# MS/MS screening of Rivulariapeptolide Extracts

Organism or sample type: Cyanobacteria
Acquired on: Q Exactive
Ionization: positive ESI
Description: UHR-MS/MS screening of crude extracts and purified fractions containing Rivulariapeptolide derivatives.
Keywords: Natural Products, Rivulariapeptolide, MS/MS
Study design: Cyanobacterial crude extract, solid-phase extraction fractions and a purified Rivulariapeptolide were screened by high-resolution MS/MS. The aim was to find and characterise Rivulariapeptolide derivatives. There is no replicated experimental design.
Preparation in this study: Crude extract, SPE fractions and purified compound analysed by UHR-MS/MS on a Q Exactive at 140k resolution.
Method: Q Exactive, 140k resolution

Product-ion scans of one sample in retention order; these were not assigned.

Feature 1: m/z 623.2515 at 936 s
mz,height
245.1145,13
373.1981,13
476.2202,57
492.2152,11
501.1916,24
502.1995,12
519.2025,17
536.2051,82
546.2258,51
563.1923,14
579.2234,11
595.2185,35
605.2391,24
623.2491,999

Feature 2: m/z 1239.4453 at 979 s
mz,height
98.9846,10
411.2692,15
474.2411,19
532.2107,27
534.2265,27
619.2187,729
620.2222,261
621.2346,999

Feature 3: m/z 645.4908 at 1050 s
mz,height
95.0860,15
98.9846,999
207.0992,16
233.0911,33
319.2243,21
321.2399,27
323.1979,34
339.1929,18
341.2082,54
342.2122,17
343.2241,36
345.2165,64
447.3467,22
645.4909,928

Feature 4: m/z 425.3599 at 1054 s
mz,height
79.9024,6
81.0705,15
83.0861,5
95.0860,13
97.1017,5
105.0702,7
109.1015,17
111.1172,6
123.1171,8
135.1169,8
137.1326,10
343.1313,130
357.1470,295
425.3600,999

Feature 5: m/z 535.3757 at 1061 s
mz,height
79.0218,16
273.1822,6
285.1822,31
291.1953,6
494.3531,23
507.2751,7
517.3918,8
535.3754,999

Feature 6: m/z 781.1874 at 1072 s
mz,height
104.0596,69
126.0108,68
193.8773,86
226.1463,68
271.8833,71
313.8555,74
313.8601,76
315.0684,69
357.1468,132
469.2914,68
499.4781,71
603.1192,68
766.0556,73
781.1873,999

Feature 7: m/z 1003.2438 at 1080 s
mz,height
223.0636,75
299.0616,125
355.0696,229
356.0696,150
357.0669,198
357.1465,199
358.0662,98
359.0283,81
373.0984,122
429.0888,80
430.0885,77
431.0857,84
691.3046,626
1003.2436,999

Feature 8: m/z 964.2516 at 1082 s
mz,height
149.0449,169
167.0555,181
221.0844,185
225.0429,201
239.0949,318
281.0511,192
299.0616,999
300.0612,330
355.0699,479
356.0692,202
359.0284,595
360.0275,200
415.0366,151
429.0888,250

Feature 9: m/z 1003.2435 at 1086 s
mz,height
299.0616,124
301.0586,98
355.0698,270
356.0691,149
357.0664,325
357.1468,107
358.0655,101
359.0284,103
361.0257,92
371.1012,104
372.1010,89
431.0861,82
691.3047,269
1003.2438,999

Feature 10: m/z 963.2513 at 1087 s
mz,height
91.0579,116
149.0449,117
167.0554,190
221.0842,179
225.0428,200
239.0948,361
281.0510,134
285.0094,65
299.0615,999
341.0178,62
355.0697,483
359.0282,633
415.0365,205
429.0885,303

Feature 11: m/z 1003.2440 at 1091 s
mz,height
91.0578,99
355.0694,215
356.0684,190
357.0665,334
357.1468,310
358.0660,91
360.0276,93
361.0252,89
371.1008,76
429.0881,95
430.0883,89
431.0854,79
691.3044,999
1003.2435,884

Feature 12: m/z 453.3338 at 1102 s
mz,height
95.0857,48
97.1013,36
111.1169,29
118.9581,32
181.8637,33
187.0361,368
209.9975,30
225.0620,29
288.9960,28
357.1461,57
371.1617,999
421.3668,44
425.1126,32
453.3322,308

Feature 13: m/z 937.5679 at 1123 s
mz,height
537.2500,63
555.2603,47
571.2550,183
572.2629,132
599.2499,177
600.2536,78
615.2811,111
640.2524,37
641.2609,153
658.2637,44
659.2709,999
833.5570,24
919.5576,257
937.5679,386

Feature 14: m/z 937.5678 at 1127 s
mz,height
537.2493,75
538.2527,18
555.2597,38
571.2548,169
572.2626,155
599.2497,214
600.2535,66
615.2808,114
640.2527,32
641.2601,149
658.2629,61
659.2706,999
919.5572,238
937.5676,387

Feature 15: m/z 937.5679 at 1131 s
mz,height
537.2495,71
538.2528,16
555.2599,38
571.2548,164
572.2628,143
599.2498,231
600.2531,90
615.2810,100
640.2519,36
641.2599,153
658.2629,63
659.2708,999
919.5572,243
937.5677,377

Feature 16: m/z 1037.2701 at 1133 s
mz,height
91.0578,95
149.0448,92
167.0553,154
221.0841,184
225.0427,158
239.0946,359
281.0509,100
285.0093,69
299.0613,740
355.0695,999
359.0280,396
373.0802,96
415.0362,180
429.0883,158

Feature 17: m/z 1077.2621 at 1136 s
mz,height
299.0613,428
300.0609,243
301.0581,240
355.0695,984
356.0684,463
357.0662,735
358.0649,339
359.0280,320
359.0632,211
361.0250,334
371.1010,223
373.0980,285
431.0851,307
1077.2614,999

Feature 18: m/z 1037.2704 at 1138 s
mz,height
91.0578,71
149.0447,103
167.0552,116
221.0840,170
225.0425,178
239.0945,383
281.0507,111
285.0092,87
299.0612,712
355.0693,999
359.0278,385
373.0799,84
415.0360,161
429.0881,162

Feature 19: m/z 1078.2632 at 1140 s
mz,height
299.0614,79
355.0691,140
356.0683,114
357.0658,212
358.0659,72
359.0276,41
359.0633,47
361.0246,52
362.0243,52
371.1009,69
429.0879,71
431.0847,51
432.0841,45
1078.2612,999

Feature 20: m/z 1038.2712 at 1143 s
mz,height
167.0552,155
221.0842,220
225.0426,251
239.0946,387
281.0506,146
299.0612,834
300.0607,185
355.0694,999
356.0684,318
359.0280,392
360.0273,151
397.1989,196
415.0362,184
429.0882,160

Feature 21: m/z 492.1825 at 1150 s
mz,height
218.0588,18
232.0744,28
246.0899,16
299.0230,15
311.0229,11
367.0853,13
387.1114,43
405.1219,107
410.1268,165
423.1324,183
428.1377,999
446.1482,363
451.1534,278
492.1799,12

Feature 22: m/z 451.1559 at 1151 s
mz,height
126.0215,90
183.0424,316
232.0744,110
280.2619,96
298.2724,122
308.2565,106
326.2671,249
369.1451,530
405.1220,215
410.1273,93
423.1322,601
428.1378,999
446.1482,691
451.1535,238

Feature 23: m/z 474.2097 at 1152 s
mz,height
351.1271,46
369.1384,176
387.1488,999
392.1542,66
392.1835,24
405.1595,746
410.1646,296
410.1938,16
423.1699,40
428.1753,266
433.1805,46
451.1912,30

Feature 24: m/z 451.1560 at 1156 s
mz,height
85.1014,128
183.0428,180
218.0592,121
369.1456,579
387.1119,130
387.1499,478
405.1226,294
405.1604,455
423.1331,926
428.1389,999
428.1763,131
428.1832,163
446.1490,915
451.1546,240

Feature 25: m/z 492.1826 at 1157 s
mz,height
218.0591,20
232.0747,19
246.0902,11
285.0078,13
299.0233,14
367.0857,16
387.1119,64
405.1225,149
410.1275,182
410.1514,16
423.1329,250
428.1382,999
446.1487,380
451.1540,203

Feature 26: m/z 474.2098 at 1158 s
mz,height
351.1276,45
369.1393,153
387.1497,999
392.1551,42
392.1843,11
405.1603,616
410.1655,195
423.1707,36
428.1762,180
433.1817,14

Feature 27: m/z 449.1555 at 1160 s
mz,height
383.0961,42
385.1118,150
394.1169,25
403.1223,853
405.1265,17
406.1261,35
408.1274,165
408.2494,36
414.1316,53
415.1317,73
421.1327,415
426.1380,999
444.1487,154
449.1540,119

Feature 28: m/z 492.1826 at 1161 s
mz,height
218.0594,22
232.0750,16
285.0081,13
299.0237,15
367.0862,18
387.1125,56
405.1234,124
410.1284,139
410.1520,20
423.1335,297
427.1422,27
428.1387,999
446.1493,480
451.1547,209

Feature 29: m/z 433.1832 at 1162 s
mz,height
85.1016,34
351.1282,188
369.1399,539
378.1451,858
387.1504,999
387.6523,116
389.6531,183
390.1545,47
392.1559,36
396.1558,50
398.6575,72
405.1610,335
410.1664,111
428.1768,44

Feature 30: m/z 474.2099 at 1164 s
mz,height
158.9609,22
351.1280,42
369.1395,185
387.1499,999
392.1553,60
392.1845,12
405.1606,499
410.1658,229
423.1711,27
428.1765,147
433.1818,26
451.1924,11

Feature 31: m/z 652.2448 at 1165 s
mz,height
262.9301,48
280.9404,42
298.9511,98
313.2728,779
336.9665,72
354.9772,52
357.1460,46
371.9799,56
372.9878,828
385.2026,94
551.1960,52
593.2061,107
611.2167,999
652.2433,70

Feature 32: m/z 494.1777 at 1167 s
mz,height
284.9505,133
324.0467,66
355.0650,155
366.0936,250
407.1183,164
412.1236,201
425.1287,325
430.1097,149
430.1340,999
448.1200,274
448.1446,491
453.1253,468
453.1498,197
471.1359,136

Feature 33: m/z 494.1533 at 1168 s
mz,height
284.9505,153
324.0467,82
355.0649,177
366.0935,274
407.1183,163
412.1236,183
425.1287,412
430.1096,146
430.1340,999
448.1200,349
448.1446,655
453.1252,498
453.1496,219
471.1359,195

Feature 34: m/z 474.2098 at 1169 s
mz,height
158.9610,60
351.1283,40
369.1398,173
387.1502,999
392.1556,56
392.1847,12
405.1609,596
410.1661,222
423.1713,34
428.1768,170
433.1821,21
451.1927,11

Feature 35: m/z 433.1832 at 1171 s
mz,height
84.9601,31
85.1016,45
91.9494,32
328.1799,87
351.1279,85
369.0811,41
369.1399,253
378.1453,238
387.1506,999
389.6531,49
392.8142,33
405.1611,465
410.1660,125
428.1772,36

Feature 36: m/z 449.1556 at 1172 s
mz,height
335.8049,11
367.1005,17
383.0965,41
385.1120,140
403.1226,706
405.1275,12
408.1280,156
414.1320,29
415.1316,25
417.1327,10
421.1331,401
426.1384,999
444.1490,168
449.1544,120

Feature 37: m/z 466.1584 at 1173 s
mz,height
256.9558,94
310.0311,67
324.0467,188
338.0624,127
341.0496,63
355.0650,134
357.1461,113
366.0937,241
369.0808,83
402.1146,90
420.1253,311
425.1306,978
443.1412,999
466.1573,97

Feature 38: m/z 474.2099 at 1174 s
mz,height
158.9612,80
176.9714,12
351.1281,43
369.1398,175
387.1501,999
392.1555,49
392.1847,13
405.1607,676
410.1660,220
423.1712,42
428.1766,199
433.1820,21
451.1925,13

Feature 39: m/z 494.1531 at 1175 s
mz,height
284.9505,282
324.0467,172
355.0651,311
366.0936,514
368.0729,158
412.1236,180
425.1288,325
430.1096,350
430.1341,871
448.1201,592
448.1447,521
453.1254,999
453.1499,151
471.1361,329

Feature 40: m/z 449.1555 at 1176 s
mz,height
148.9767,18
248.8998,28
317.7945,22
335.8049,45
338.8024,17
383.0963,36
384.8257,26
385.1122,113
403.1226,664
408.1278,176
421.1331,438
426.1384,999
444.1490,188
449.1543,112

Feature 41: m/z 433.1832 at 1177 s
mz,height
91.9502,158
248.8998,194
310.1687,170
320.8294,165
328.1795,306
346.1898,138
351.1278,136
351.1953,160
369.1396,150
378.1447,272
387.1503,999
392.8137,163
405.1609,679
410.8242,131

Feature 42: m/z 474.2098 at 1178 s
mz,height
158.9608,115
176.9713,18
351.1277,34
369.1395,138
387.1497,999
392.1552,51
392.1841,15
405.1603,740
410.1657,189
423.1707,52
428.1762,233
433.1808,12
451.1923,14

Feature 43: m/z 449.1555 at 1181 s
mz,height
317.7943,33
335.8046,114
366.7866,35
367.0997,31
384.7971,29
384.8247,33
385.1109,90
403.1221,534
408.1277,93
421.1325,320
425.7994,65
426.1380,999
444.1486,139
449.1537,70

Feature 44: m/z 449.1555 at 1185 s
mz,height
90.9770,60
248.9000,49
335.8048,263
338.8398,51
366.7872,49
384.7974,46
385.1119,65
403.1226,410
408.1275,140
421.1331,271
425.7998,89
426.1385,999
444.1490,196
449.1543,77
